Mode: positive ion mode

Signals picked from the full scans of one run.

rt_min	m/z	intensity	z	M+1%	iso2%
11.59	406.176	2.1e1	-	-	-
11.60	489.257	7.2e1	1	31	-
11.60	1075.501	3.9e1	-	-	-
11.60	1077.504	3.7e1	-	-	-
11.60	431.188	3.4e1	-	-	-
11.60	508.272	3.0e1	-	-	-
11.60	558.163	3.0e1	-	-	-
11.60	562.179	2.1e1	-	-	-
11.61	287.630	2.5e1	-	-	-
11.62	568.228	4.9e1	-	-	-
11.62	569.242	4.1e1	-	-	-
11.62	543.776	2.5e1	-	-	-
11.63	619.269	5.2e1	-	-	-
11.63	338.282	2.7e1	-	-	-
11.64	515.331	3.1e1	-	-	-
11.64	539.309	7.4e1	-	-	-
11.64	635.203	3.7e1	-	-	-
11.64	431.199	3.1e1	-	-	-
11.65	139.991	3.3e1	-	-	-
11.65	115.965	2.1e1	-	-	-
11.66	632.185	2.3e1	-	-	-
11.68	543.279	5.3e1	2	50	-
11.68	544.280	3.8e1	-	-	-
11.68	311.026	2.8e1	-	-	-
11.69	597.304	7.3e1	-	-	-
11.69	581.288	2.5e1	1	34	-
11.69	553.272	2.4e1	-	-	-
11.69	511.251	5.1e1	-	-	-
11.69	619.280	3.9e1	-	-	-
11.70	523.291	5.5e1	-	-	-
11.70	141.963	3.2e1	-	-	-
11.70	515.321	3.1e1	-	-	-
11.71	580.292	6.0e1	-	-	-
11.71	636.205	2.6e1	-	-	-
11.71	637.206	2.2e1	-	-	-
11.72	158.963	4.4e1	-	-	-
11.72	1102.816	3.2e1	-	-	-
11.72	598.316	2.7e1	-	-	-
11.73	1103.549	2.8e1	-	-	-
11.75	1102.560	2.7e1	1	93	-
11.75	1103.811	3.0e1	-	-	-
11.76	1104.050	2.9e1	-	-	-
11.79	454.294	5.3e1	-	-	-
11.79	1103.053	2.4e1	-	-	-
11.80	184.987	2.4e1	-	-	-
11.81	619.288	4.3e1	-	-	-
11.81	139.987	3.8e1	-	-	-
11.82	523.281	7.2e1	-	-	-
11.82	471.251	3.3e1	-	-	-
11.82	1103.068	2.2e1	-	-	-
11.85	280.236	3.0e1	-	-	-
11.85	490.269	2.2e1	-	-	-
11.88	523.288	6.8e1	-	-	-
11.88	497.346	4.5e1	-	-	-
11.89	261.221	4.9e1	-	-	-
11.93	508.284	2.3e1	-	-	-
11.95	141.962	4.5e1	-	-	-
11.95	507.265	4.4e1	-	-	-
11.95	529.263	4.1e1	-	-	-
11.95	128.951	2.1e1	-	-	-
11.96	184.990	2.7e1	-	-	-
11.97	415.225	4.3e1	-	-	-
11.97	143.961	2.6e1	-	-	-
11.97	182.965	2.2e1	-	-	-
11.97	455.217	5.8e1	-	-	-
11.98	158.963	4.2e1	-	-	-
12.00	471.250	5.6e1	-	-	-
12.01	434.244	3.5e1	-	-	-
12.01	489.146	2.4e1	-	-	-
12.02	507.271	5.6e1	-	-	-
12.02	261.225	4.3e1	-	-	-
12.03	436.275	3.3e1	-	-	-
12.03	313.254	3.2e1	-	-	-
12.03	445.315	2.4e1	-	-	-
12.03	141.980	2.1e1	-	-	-
12.05	489.156	2.1e1	-	-	-
12.06	679.411	2.8e1	-	-	-
12.06	110.018	2.6e1	-	-	-
12.07	436.283	4.3e1	-	-	-
12.08	401.286	4.2e1	-	-	-
12.08	100.508	3.3e1	-	-	-
12.08	143.963	3.0e1	-	-	-
12.08	115.964	2.7e1	-	-	-
12.08	703.395	2.0e1	1	25	-
12.10	337.275	2.7e1	-	-	-
12.11	433.230	5.6e1	-	-	-
12.12	277.182	5.4e1	-	-	-
12.12	100.506	3.0e1	-	-	-
12.12	679.419	2.8e1	-	-	-
12.12	115.968	2.8e1	-	-	-
12.13	518.330	5.5e1	-	-	-
12.13	401.290	3.1e1	-	-	-
12.15	476.277	2.5e1	-	-	-
12.19	518.321	6.6e1	-	-	-
12.19	598.287	2.9e1	-	-	-
12.20	480.310	3.9e1	-	-	-
12.21	115.966	2.9e1	-	-	-
12.22	456.296	2.7e1	-	-	-
12.23	277.187	5.8e1	-	-	-
12.23	415.226	4.7e1	-	-	-
12.23	337.279	2.2e1	-	-	-
12.26	619.296	2.9e1	-	-	-
12.28	597.301	3.1e1	-	-	-
12.28	141.960	3.1e1	-	-	-
12.30	140.997	2.4e1	-	-	-
12.30	679.422	3.2e1	-	-	-
12.31	154.985	2.4e1	-	-	-
12.34	455.218	3.8e1	-	-	-
12.34	336.266	2.6e1	-	-	-
12.34	524.359	2.4e1	-	-	-
12.35	100.508	3.7e1	-	-	-
12.36	261.222	2.2e1	-	-	-
12.40	139.990	5.9e1	-	-	-
12.40	111.517	2.9e1	-	-	-
12.44	480.303	7.4e1	-	-	-
12.44	184.988	3.5e1	-	-	-
12.45	184.984	3.3e1	-	-	-
12.46	539.326	2.0e1	1	44	-
12.47	480.310	8.7e1	-	-	-
12.47	335.260	6.1e1	-	-	-
12.50	111.520	3.6e1	-	-	-
12.51	140.999	2.8e1	-	-	-
12.53	141.959	2.1e1	-	-	-
12.55	301.138	2.7e1	-	-	-
12.56	481.299	2.1e1	-	-	-
12.59	140.993	2.4e1	-	-	-
12.61	149.024	3.5e1	-	-	-
12.63	113.965	3.1e1	-	-	-
12.66	184.989	3.8e1	-	-	-
12.66	335.259	2.4e1	-	-	-
12.66	433.236	2.1e1	-	-	-
12.69	546.319	5.8e1	-	-	-
12.70	139.989	5.5e1	-	-	-
12.72	112.517	2.5e1	-	-	-
12.73	340.360	4.5e1	-	-	-
12.73	158.964	3.2e1	-	-	-
12.73	589.367	2.0e1	-	-	-
12.73	622.370	4.8e1	-	-	-
12.73	113.015	2.3e1	-	-	-
12.73	547.330	2.2e1	-	-	-
12.73	303.692	2.1e1	-	-	-
12.75	588.367	5.3e1	-	-	-
12.75	303.685	2.1e1	-	-	-
12.76	184.984	3.9e1	-	-	-
12.77	338.278	2.2e1	-	-	-
12.78	335.256	4.0e1	-	-	-
12.79	141.986	3.2e1	-	-	-
12.80	128.953	2.2e1	-	-	-
12.81	115.965	3.0e1	-	-	-
12.83	113.963	2.7e1	-	-	-
12.84	143.963	4.1e1	-	-	-
12.84	471.246	2.5e1	-	-	-
12.84	141.961	3.7e1	-	-	-
12.87	340.353	4.3e1	-	-	-
12.87	532.271	2.0e1	-	-	-
12.88	489.259	2.7e1	-	-	-
12.89	139.989	6.2e1	-	-	-
12.89	111.520	4.1e1	-	-	-
12.90	340.358	4.6e1	1	36	-
12.92	546.320	7.2e1	-	-	-
12.92	338.277	6.3e1	-	-	-
12.94	812.466	4.4e1	1	70	-
12.94	113.966	2.5e1	-	-	-
12.94	497.320	2.1e1	-	-	-
12.95	489.265	2.2e1	-	-	-
12.95	336.257	2.1e1	-	-	-
12.96	812.455	5.2e1	1	59	-
12.96	271.082	3.3e1	-	-	-
12.97	184.987	4.7e1	1	13	-
12.97	580.327	4.2e1	-	-	-
12.97	503.275	2.8e1	-	-	-
12.97	303.686	2.4e1	-	-	-
12.98	546.329	8.3e1	1	45	-
12.98	532.280	2.5e1	-	-	-
12.99	897.514	6.7e1	-	-	-
12.99	545.387	5.5e1	-	-	-
13.01	892.560	3.0e1	-	-	-
13.01	303.691	2.9e1	-	-	-
13.01	182.961	2.1e1	-	-	-
13.01	622.377	4.8e1	-	-	-
13.01	589.370	2.8e1	-	-	-
13.02	531.268	7.2e1	-	-	-
13.02	660.361	4.7e1	-	-	-
13.02	158.964	3.1e1	-	-	-
13.03	565.210	3.1e1	-	-	-
13.03	580.318	3.0e1	-	-	-
13.03	473.269	3.0e1	-	-	-
13.04	588.362	6.2e1	-	-	-
13.04	271.086	5.8e1	-	-	-
13.05	749.417	3.5e1	-	-	-
13.05	742.474	3.3e1	1	55	-
13.06	335.261	8.7e1	1	28	-
13.06	719.358	3.7e1	2	76	-
13.06	273.080	2.5e1	-	-	-
13.06	509.287	7.3e1	-	-	-
13.06	927.429	4.3e1	-	-	-
13.06	464.219	3.4e1	2	52	-
13.06	975.447	3.1e1	-	-	-
13.06	789.419	2.2e1	-	-	-
13.07	901.479	6.0e1	2	109	-
